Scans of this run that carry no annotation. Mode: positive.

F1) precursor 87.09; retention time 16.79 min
53.039 : 121
58.066 : 41
70.065 : 999
87.092 : 145

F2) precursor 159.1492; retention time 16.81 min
55.054 : 259
60.081 : 186
72.045 : 73
72.080 : 81
83.049 : 999
100.076 : 661
159.150 : 290

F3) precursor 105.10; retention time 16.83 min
58.065 : 155
59.069 : 202
60.081 : 689
61.084 : 999

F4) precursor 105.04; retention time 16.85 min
58.065 : 124
59.069 : 172
60.081 : 760
61.084 : 999

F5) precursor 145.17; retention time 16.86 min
58.066 : 23
62.929 : 974
80.940 : 28
86.096 : 26
100.112 : 21
103.955 : 65
121.966 : 999

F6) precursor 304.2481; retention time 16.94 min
53.002 : 60
55.054 : 117
69.070 : 799
71.049 : 20
83.085 : 34
111.116 : 999
199.169 : 121

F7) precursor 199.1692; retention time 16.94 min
53.002 : 86
55.054 : 153
69.070 : 999
71.049 : 24
83.085 : 31
111.116 : 691

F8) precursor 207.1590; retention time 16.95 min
55.054 : 107
57.070 : 315
57.959 : 40
83.085 : 51
89.060 : 999
101.095 : 61
124.880 : 42
130.087 : 56
133.086 : 229
151.096 : 71
176.143 : 51

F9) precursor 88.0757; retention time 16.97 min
60.081 : 19
70.065 : 510
71.049 : 23
71.069 : 18
88.075 : 999

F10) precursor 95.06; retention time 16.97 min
53.998 : 988
54.034 : 403
64.973 : 55
68.050 : 90
95.060 : 999

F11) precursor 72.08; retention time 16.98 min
55.055 : 280
56.050 : 15
57.057 : 145
72.081 : 999

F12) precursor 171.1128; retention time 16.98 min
55.054 : 94
57.057 : 131
70.065 : 38
72.045 : 248
72.080 : 252
84.081 : 91
89.071 : 107
100.112 : 193
108.081 : 99
111.092 : 116
113.107 : 28
125.108 : 999
171.113 : 799

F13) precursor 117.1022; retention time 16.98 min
55.055 : 63
58.004 : 26
58.066 : 151
72.045 : 165
72.080 : 136
74.096 : 37
100.076 : 999
100.112 : 242
102.002 : 25
117.103 : 29

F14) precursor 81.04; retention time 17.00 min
53.998 : 69
54.034 : 999

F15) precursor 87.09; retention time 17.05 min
53.039 : 128
58.066 : 36
70.065 : 999
87.091 : 126

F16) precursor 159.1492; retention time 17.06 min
55.054 : 236
60.081 : 143
70.065 : 50
72.045 : 48
72.081 : 157
83.049 : 999
86.084 : 27
100.076 : 791
129.035 : 21
159.150 : 335

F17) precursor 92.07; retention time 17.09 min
53.013 : 52
56.050 : 911
74.060 : 875
85.949 : 56
92.071 : 999

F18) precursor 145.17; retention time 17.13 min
58.066 : 37
62.929 : 999
80.940 : 26
100.113 : 21
103.955 : 56
121.966 : 923

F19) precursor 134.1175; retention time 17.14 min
53.057 : 11
57.034 : 70
58.065 : 18
60.081 : 224
63.009 : 11
72.081 : 102
75.044 : 77
90.091 : 14
118.087 : 12
134.117 : 999

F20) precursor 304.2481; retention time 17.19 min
53.002 : 61
55.054 : 106
69.070 : 709
71.049 : 22
83.085 : 26
111.116 : 999
199.169 : 123

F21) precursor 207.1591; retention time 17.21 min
55.055 : 156
57.070 : 299
62.018 : 38
89.060 : 999
101.097 : 101
133.086 : 218
151.096 : 52

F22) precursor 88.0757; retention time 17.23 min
53.039 : 17
60.081 : 13
70.065 : 528
71.049 : 21
71.069 : 22
88.075 : 999

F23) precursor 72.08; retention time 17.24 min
53.039 : 9
55.054 : 295
56.050 : 14
57.057 : 146
72.080 : 999

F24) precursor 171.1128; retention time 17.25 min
55.055 : 138
57.057 : 94
72.045 : 297
72.081 : 267
83.086 : 40
84.081 : 50
89.071 : 114
100.112 : 187
108.081 : 53
111.092 : 135
113.107 : 31
125.108 : 999
161.188 : 30
171.113 : 990

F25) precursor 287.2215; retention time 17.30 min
53.002 : 67
55.054 : 133
59.973 : 23
66.928 : 22
69.070 : 820
111.117 : 999
114.000 : 27
245.251 : 30

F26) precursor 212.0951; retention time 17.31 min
53.002 : 20
58.065 : 134
59.049 : 22
70.065 : 9
72.081 : 101
86.096 : 5
88.076 : 33
90.092 : 74
123.011 : 125
141.021 : 15
168.069 : 48
212.096 : 999

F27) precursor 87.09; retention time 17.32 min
53.039 : 140
58.066 : 37
70.065 : 999
87.092 : 133

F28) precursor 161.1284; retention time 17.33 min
72.081 : 999
84.081 : 467
144.101 : 215
161.128 : 43

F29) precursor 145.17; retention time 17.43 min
58.066 : 31
62.929 : 999
80.940 : 30
103.955 : 57
121.966 : 975

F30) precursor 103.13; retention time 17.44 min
58.065 : 331
59.069 : 358
74.096 : 49
75.100 : 130
103.131 : 999

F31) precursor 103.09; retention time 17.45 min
52.081 : 54
58.065 : 773
59.069 : 999
70.978 : 58
75.099 : 135

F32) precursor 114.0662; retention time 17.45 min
85.076 : 13
86.060 : 54
86.071 : 110
104.082 : 14
114.066 : 999

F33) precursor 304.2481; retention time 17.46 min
53.002 : 54
55.054 : 97
69.070 : 683
83.085 : 32
111.116 : 999
199.168 : 143

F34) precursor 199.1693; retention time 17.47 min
53.002 : 103
55.054 : 165
69.070 : 999
111.116 : 707

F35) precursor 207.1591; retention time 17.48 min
55.055 : 134
57.070 : 477
89.060 : 999
101.097 : 214
133.086 : 321
151.098 : 118
170.133 : 60

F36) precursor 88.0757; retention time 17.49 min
53.003 : 16
53.039 : 21
70.065 : 637
71.049 : 35
71.069 : 19
85.096 : 16
88.075 : 999

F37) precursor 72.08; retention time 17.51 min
53.003 : 7
53.039 : 9
55.055 : 291
56.050 : 16
57.057 : 147
66.885 : 6
72.081 : 999

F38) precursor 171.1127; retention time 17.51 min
55.055 : 109
57.057 : 104
70.065 : 28
72.044 : 288
72.081 : 241
84.081 : 32
89.071 : 140
100.112 : 191
108.080 : 66
111.092 : 165
113.107 : 41
125.108 : 999
154.087 : 38
171.113 : 887

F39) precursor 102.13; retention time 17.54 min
58.065 : 999
61.040 : 29
72.080 : 46
74.097 : 180
102.128 : 881

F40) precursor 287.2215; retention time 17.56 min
53.003 : 51
55.054 : 189
55.981 : 27
69.070 : 959
79.997 : 29
111.117 : 999
226.072 : 37

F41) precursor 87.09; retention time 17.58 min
53.039 : 122
58.065 : 29
70.065 : 999
87.092 : 144

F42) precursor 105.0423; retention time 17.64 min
52.510 : 163
53.166 : 192
56.276 : 163
61.084 : 999
70.065 : 331

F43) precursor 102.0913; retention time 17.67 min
58.066 : 750
61.040 : 21
72.081 : 40
74.097 : 162
102.091 : 999

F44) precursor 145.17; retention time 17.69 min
58.066 : 38
62.929 : 955
100.112 : 28
103.955 : 50
121.965 : 999

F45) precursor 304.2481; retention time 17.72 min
53.002 : 59
55.054 : 116
69.070 : 744
83.086 : 26
111.117 : 999
199.169 : 128

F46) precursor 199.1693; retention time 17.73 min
53.003 : 117
55.054 : 172
69.070 : 999
71.049 : 26
83.085 : 28
111.117 : 727

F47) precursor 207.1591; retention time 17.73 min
55.054 : 92
57.070 : 232
89.060 : 999
101.096 : 160
107.070 : 41
127.056 : 40
130.951 : 41
133.086 : 169
151.096 : 60
166.904 : 45
204.183 : 44

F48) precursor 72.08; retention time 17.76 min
53.039 : 8
55.054 : 300
56.050 : 16
57.057 : 167
72.081 : 999

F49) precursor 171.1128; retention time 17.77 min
55.054 : 127
57.057 : 61
70.065 : 32
72.045 : 266
72.081 : 210
83.085 : 34
84.081 : 43
89.071 : 110
100.112 : 227
108.081 : 94
111.092 : 140
113.107 : 48
125.108 : 999
171.113 : 785

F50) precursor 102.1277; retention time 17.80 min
57.070 : 14
58.065 : 658
61.040 : 27
72.081 : 51
74.097 : 208
102.127 : 999

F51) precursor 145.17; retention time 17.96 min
58.066 : 33
62.929 : 973
80.939 : 32
100.113 : 28
103.955 : 59
121.966 : 999

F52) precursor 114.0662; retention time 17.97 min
72.044 : 19
85.076 : 17
86.071 : 100
104.082 : 17
114.066 : 999

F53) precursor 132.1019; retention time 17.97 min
70.065 : 99
72.080 : 78
86.935 : 60
88.075 : 136
114.091 : 172
132.101 : 999

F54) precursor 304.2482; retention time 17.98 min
53.002 : 54
55.054 : 119
69.070 : 765
71.049 : 26
83.085 : 26
111.116 : 999
199.169 : 104

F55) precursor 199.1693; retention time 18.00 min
53.002 : 65
55.054 : 153
69.070 : 999
83.085 : 24
111.116 : 750

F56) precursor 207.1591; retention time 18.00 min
55.054 : 231
57.070 : 370
67.035 : 44
83.086 : 56
89.060 : 999
101.096 : 235
107.070 : 58
133.086 : 101
151.098 : 189

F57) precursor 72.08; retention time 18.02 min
53.039 : 9
55.055 : 281
56.050 : 27
57.058 : 133
62.955 : 7
72.081 : 999

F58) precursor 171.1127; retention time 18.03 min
55.055 : 109
57.057 : 125
72.045 : 274
72.081 : 248
83.085 : 33
84.080 : 98
89.071 : 130
98.096 : 31
100.112 : 200
108.081 : 59
111.092 : 196
113.108 : 30
125.108 : 999
171.113 : 938

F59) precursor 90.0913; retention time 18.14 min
55.055 : 23
57.057 : 59
70.065 : 127
72.081 : 999
73.084 : 79
90.091 : 417

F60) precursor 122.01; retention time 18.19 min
58.065 : 271
63.075 : 175
75.977 : 158
107.073 : 999

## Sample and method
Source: Homo sapiens
Acquired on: Q Exactive
Method: pHILIC, Q Exactive, positive mode MS/MS
Material: urine
Clinical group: resistant hypertension patients
Extract: chloroform/methanol/water (1:3:1)
Smoking: NonSmoker
Project: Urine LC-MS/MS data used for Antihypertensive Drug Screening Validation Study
